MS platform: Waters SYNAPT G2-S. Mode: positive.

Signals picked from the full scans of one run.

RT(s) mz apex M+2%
220 215.8890 2.8e2 -
220 140.9602 2.7e2 -
220 317.8519 2.5e2 -
220 115.9782 2.5e2 -
220 158.0027 2.0e2 -
223 309.1645 5.0e2 -
223 138.9639 4.7e2 -
223 291.8592 4.5e2 -
223 209.9441 3.7e2 -
223 357.8405 3.3e2 -
223 192.9210 2.8e2 -
223 224.1274 2.5e2 -
223 105.9624 2.2e2 -
223 157.0820 2.1e2 -
223 302.0763 1.7e2 -
223 177.1275 1.6e2 -
223 239.9583 1.5e2 -
228 223.0935 4.6e3 -
228 405.2080 6.0e2 -
228 124.9561 5.8e2 -
228 210.9408 3.4e2 -
228 137.9658 3.4e2 -
228 140.9969 2.1e2 -
228 234.9427 1.8e2 -
228 124.9770 1.6e2 -
231 317.1933 1.1e3 -
231 227.8832 8.4e2 -
231 201.8870 5.8e2 -
231 138.9865 5.0e2 -
231 287.9177 3.6e2 -
231 331.8818 3.2e2 -
231 234.8633 3.1e2 -
231 313.8805 2.9e2 -
231 458.8973 2.3e2 -
231 158.1167 1.8e2 -
235 112.9561 2.5e3 -
235 331.1713 4.4e2 -
235 243.8979 4.3e2 -
235 174.1275 3.1e2 -
235 133.0650 2.4e2 -
235 149.0242 2.4e2 -
235 611.3594 2.1e2 -
235 104.0090 2.0e2 -
235 183.9298 1.8e2 -
235 292.8598 1.2e2 -
240 435.2554 1.3e3 -
240 257.1351 1.1e3 -
240 222.9591 6.6e2 -
240 405.2464 4.9e2 -
240 317.1721 3.9e2 -
240 159.9567 3.8e2 -
240 248.9030 2.4e2 -
240 199.9434 2.2e2 -
240 402.8042 1.9e2 -
240 193.9492 1.7e2 -
240 105.9536 1.7e2 -
243 185.1145 4.4e3 -
243 218.9276 2.6e3 -
243 290.8574 1.8e3 -
243 217.8607 4.8e2 -
243 152.9219 3.1e2 -
243 125.9726 1.9e2 -
243 114.0915 1.8e2 -
243 375.8477 1.7e2 -
248 286.9200 1.1e3 -
248 193.9163 6.7e2 -
248 242.8895 6.5e2 -
248 166.9583 4.5e2 -
248 133.9117 4.2e2 -
248 279.8671 3.0e2 -
248 310.9378 3.0e2 -
248 553.3159 2.8e2 -
248 219.8970 2.7e2 -
248 255.8778 2.5e2 -
248 185.8861 2.2e2 -
248 178.9087 2.0e2 -
248 138.9810 1.5e2 -
251 269.9136 1.1e3 -
251 262.8577 3.4e2 -
251 252.8970 2.4e2 -
256 553.1732 9.5e2 -
256 156.0419 4.8e2 -
256 449.2332 2.9e2 -
256 529.1979 2.7e2 -
256 225.1090 2.4e2 -
256 219.0567 2.0e2 -
259 136.0214 3.7e3 -
259 267.1194 3.4e3 -
259 309.1665 5.6e2 -
259 191.1041 2.7e2 -
259 195.1207 2.4e2 -
259 194.0040 2.3e2 -
259 281.1327 2.0e2 -
259 126.9600 2.0e2 -
259 182.9616 2.0e2 -
263 242.0232 4.8e3 -
263 474.1521 4.1e3 -
263 413.2644 3.7e3 -
263 140.0683 3.7e3 -
263 475.1482 2.6e3 53
263 314.1639 2.4e3 -
263 247.0261 2.0e3 -
263 157.0854 1.8e3 -
263 361.2184 1.7e3 -
263 288.0535 1.3e3 -
263 127.9920 1.3e3 -
263 197.1165 8.0e2 -
263 156.9799 7.9e2 -
263 124.9914 7.2e2 -
263 291.0471 7.0e2 -
263 341.9488 6.5e2 -
263 301.0747 5.5e2 -
263 123.0805 4.6e2 -
263 140.9933 3.6e2 -
263 375.1973 3.5e2 -
263 249.1104 3.5e2 -
263 335.1799 3.2e2 -
263 169.0854 3.0e2 -
268 459.1877 3.4e3 -
268 135.0805 2.2e3 -
268 141.9711 2.1e3 -
268 196.0175 1.8e3 -
268 281.0544 1.7e3 -
268 153.0225 1.6e3 -
268 195.0986 1.2e3 -
268 157.0174 1.1e3 -
268 109.9813 9.6e2 -
268 479.2794 9.5e2 -
268 118.0656 8.1e2 -
268 287.0583 7.5e2 -
268 366.1082 7.2e2 -
268 248.0298 7.1e2 -
268 113.9763 6.7e2 -
268 235.0936 6.5e2 -
268 111.0811 5.8e2 -
268 282.2211 3.8e2 -
268 223.1303 3.8e2 -
268 143.9809 3.7e2 -
268 139.0751 3.5e2 -
268 179.1073 3.3e2 -
268 291.1179 3.2e2 -
268 265.1062 2.5e2 -
271 289.0556 5.1e2 -
271 755.8704 4.2e2 -
271 237.9339 3.5e2 -
271 265.1405 2.6e2 -
271 100.9326 1.9e2 -
276 271.0841 2.7e3 -
276 184.8848 1.1e3 -
276 138.9894 1.0e3 -
276 258.0557 6.0e2 -
276 287.0499 4.8e2 -
276 263.9024 3.5e2 -
276 144.9920 2.9e2 -
276 288.9238 2.6e2 -
276 130.0079 2.6e2 -
276 105.9633 1.8e2 -
279 237.1090 2.4e3 -
279 216.1309 9.3e2 -
279 213.0426 7.1e2 -
279 209.9400 6.8e2 -
279 245.1119 6.1e2 -
279 251.9083 2.9e2 -
284 208.9432 3.3e3 -
284 246.8935 6.3e2 -
284 177.1271 4.7e2 -
284 137.9643 3.2e2 -
284 261.1088 2.8e2 -
284 144.9820 2.7e2 -
284 156.9646 2.2e2 -
284 158.1178 1.7e2 -
288 130.9665 2.5e3 -
288 269.1355 8.6e2 -
288 125.9863 8.5e2 -
288 156.8898 8.4e2 -
288 537.3189 5.3e2 -
288 214.9173 4.9e2 -
288 179.9897 4.1e2 -
288 308.8674 2.8e2 -
288 193.9392 2.6e2 -
288 169.9315 2.5e2 -
288 149.9539 2.5e2 -
288 272.0329 2.3e2 -
288 109.9695 2.0e2 -
288 311.8345 1.4e2 -
291 405.2440 1.5e3 -
291 229.1404 1.1e3 -
291 101.9401 6.4e2 -
291 273.1665 5.2e2 -
291 251.8994 5.1e2 -
291 287.9180 5.0e2 -
291 237.9383 4.5e2 -
291 279.8605 4.0e2 -
291 310.9334 3.6e2 -
291 313.8808 2.6e2 -
291 396.7918 2.0e2 -
296 250.8993 2.2e3 -
296 172.9769 8.2e2 -
296 149.9067 7.8e2 -
296 414.2677 6.7e2 -
296 188.9368 6.2e2 -
296 291.8600 5.2e2 -
296 127.9790 4.2e2 -
296 166.9584 3.8e2 -
296 192.9383 3.3e2 -
296 275.8880 3.2e2 -
296 119.0888 2.9e2 -
296 273.8887 2.7e2 -
296 348.8877 2.3e2 -
296 258.8879 2.2e2 -
296 211.0637 2.0e2 -
296 104.0087 1.9e2 -
296 425.8313 1.5e2 -
299 126.9716 1.9e3 -
299 192.9483 1.6e3 -
299 209.9277 1.5e3 -
299 241.1405 7.1e2 -
299 159.9600 4.5e2 -
299 331.8828 2.9e2 -
299 225.9113 2.7e2 -
299 263.1246 2.5e2 -
304 227.8833 8.7e2 -
304 300.1468 5.0e2 -
304 523.3099 4.4e2 -
304 143.9592 3.0e2 -
304 367.8261 2.7e2 -
304 288.8639 2.5e2 -
304 140.9616 2.2e2 -
304 391.2040 2.0e2 -
304 193.9350 1.9e2 -
304 145.9532 1.5e2 -
307 309.9359 1.3e3 -
307 259.1527 7.7e2 -
307 385.8409 3.6e2 -
307 230.8895 2.9e2 -
307 100.5109 2.9e2 -
307 537.3261 2.4e2 -
307 239.9561 2.1e2 -
307 189.9442 2.0e2 -
312 233.1144 4.9e3 -
312 158.9614 1.7e3 -
312 161.0957 7.2e2 -
312 213.1099 3.8e2 -
312 178.0350 3.3e2 -
312 206.9484 3.1e2 -
312 210.9401 2.5e2 -
312 204.9486 2.1e2 -
312 116.9619 2.0e2 -
312 363.8624 2.0e2 -
312 169.9138 1.7e2 -
312 173.8707 1.5e2 -
316 142.9663 1.3e3 -
316 247.8909 5.5e2 -
316 523.3043 4.5e2 -
316 262.8566 4.4e2 -
316 177.9011 4.3e2 -
316 242.8923 3.8e2 -
316 108.9615 3.0e2 -
316 168.9246 2.8e2 -
316 263.9064 2.7e2 -
316 411.7580 2.5e2 -
316 375.8501 2.4e2 -
316 182.9327 2.3e2 -
316 317.8531 1.8e2 -
316 110.0093 1.7e2 -
316 183.9319 1.6e2 -
316 246.8612 1.6e2 -
316 115.9398 1.5e2 -
319 233.0780 3.0e3 -
319 114.9713 1.3e3 -
319 223.9062 8.7e2 -
319 251.9045 4.7e2 -
319 209.9454 4.4e2 -
319 103.9559 4.4e2 -
319 288.9183 4.1e2 -
319 296.9040 3.2e2 -
319 219.8968 3.1e2 -
319 243.8993 3.1e2 -
319 220.9314 2.6e2 -
319 166.9326 2.5e2 -
319 252.8947 2.3e2 -
324 151.9223 2.7e3 -
324 237.9343 5.4e2 -
324 220.1113 5.3e2 -
324 251.8997 4.8e2 -
324 339.8303 3.2e2 -
324 234.9415 3.2e2 -
324 303.8821 3.1e2 -
324 110.9606 2.3e2 -
324 328.8762 2.2e2 -
324 383.2128 2.0e2 -
327 245.8937 3.2e3 -
327 236.9382 2.5e3 -
327 307.8596 7.1e2 -
327 135.9923 6.8e2 -
327 102.0134 6.6e2 -
327 116.9760 3.7e2 -
327 192.9197 3.4e2 -
327 196.8860 3.2e2 -
327 255.8777 3.0e2 -
327 136.9309 2.7e2 -
327 236.1667 2.7e2 -
332 755.1156 3.4e3 -
332 167.9169 3.0e3 -
332 755.8655 2.3e3 -
332 279.8638 6.0e2 -
332 216.9339 2.9e2 -
332 182.9611 1.6e2 -
335 181.9323 1.4e3 -
335 286.9198 1.4e3 -
335 196.9121 8.7e2 -
335 222.9592 6.7e2 -
335 357.8396 4.2e2 -
335 243.8833 3.3e2 -
335 145.9302 3.0e2 -
335 199.1307 2.0e2 -
340 149.9074 6.2e2 -
340 331.2038 5.2e2 -
340 419.2259 4.2e2 -
340 210.9286 3.8e2 -
340 217.8598 3.1e2 -
340 165.9225 2.7e2 -
340 210.1120 2.6e2 -
344 449.2700 1.7e3 -
344 117.9350 1.6e3 -
344 647.8326 9.0e2 -
344 652.9937 6.9e2 -
344 250.9537 4.6e2 -
344 185.9284 4.0e2 -
344 783.5994 2.8e2 -
347 720.0208 1.7e3 -
347 715.2042 1.0e3 -
347 171.1490 9.5e2 -
347 714.5246 7.9e2 -
347 289.1399 6.0e2 -
347 777.4037 5.7e2 -
347 777.1979 5.5e2 -
347 647.9943 4.2e2 -
347 567.2959 3.8e2 -
352 331.2087 7.8e2 -
352 777.6040 7.6e2 -
352 567.3317 6.8e2 -
352 458.8988 4.9e2 -
352 199.1805 4.6e2 -
352 647.6696 4.4e2 -
352 282.2192 3.3e2 -
355 267.1193 2.3e3 -
355 273.1667 1.2e3 -
355 117.9597 9.3e2 -
355 463.2475 6.6e2 -
355 625.3734 6.0e2 -
355 301.1607 5.5e2 -
355 219.9271 2.8e2 -
360 217.1047 9.2e2 -
360 131.9503 7.7e2 -
364 493.2955 3.9e3 -
364 375.2339 1.7e3 -
364 185.1148 8.6e2 -
364 156.8900 8.2e2 -
368 748.2483 3.8e3 -
368 748.4975 3.1e3 -
368 292.9834 2.1e3 -
372 813.5762 4.9e3 -
372 847.0550 4.1e3 -
372 812.2187 3.6e3 -
372 846.0049 3.6e3 -
372 849.3354 3.5e3 -
372 849.0715 3.4e3 -
372 809.8773 3.4e3 -
372 419.2590 2.8e3 -
372 846.0525 2.6e3 -
376 848.8646 5.1e3 -
376 812.8422 4.4e3 -
376 812.7853 3.9e3 -
376 779.0475 3.6e3 -
389 807.5673 5.1e3 -
389 703.5696 2.6e3 -
389 811.5873 2.0e3 -
389 759.5663 1.5e3 -
393 413.2644 2.2e3 -
393 792.5488 1.6e3 -
393 126.9716 1.3e3 -
398 828.5467 2.6e3 -
398 235.1295 2.4e3 -
398 141.9584 1.1e3 -
398 218.9276 9.5e2 -
398 208.9434 9.3e2 -
401 727.4399 4.4e3 -
401 353.2018 3.9e3 -
401 784.5822 1.8e3 -
401 319.1908 1.1e3 -
405 441.2539 4.3e3 -
405 191.1051 2.9e3 -
405 771.4666 2.6e3 -
405 849.7749 1.6e3 -
405 715.0305 1.6e3 -
405 830.5633 1.4e3 -
405 167.9171 1.1e3 -
410 463.2676 3.3e3 -
410 291.1565 2.4e3 -
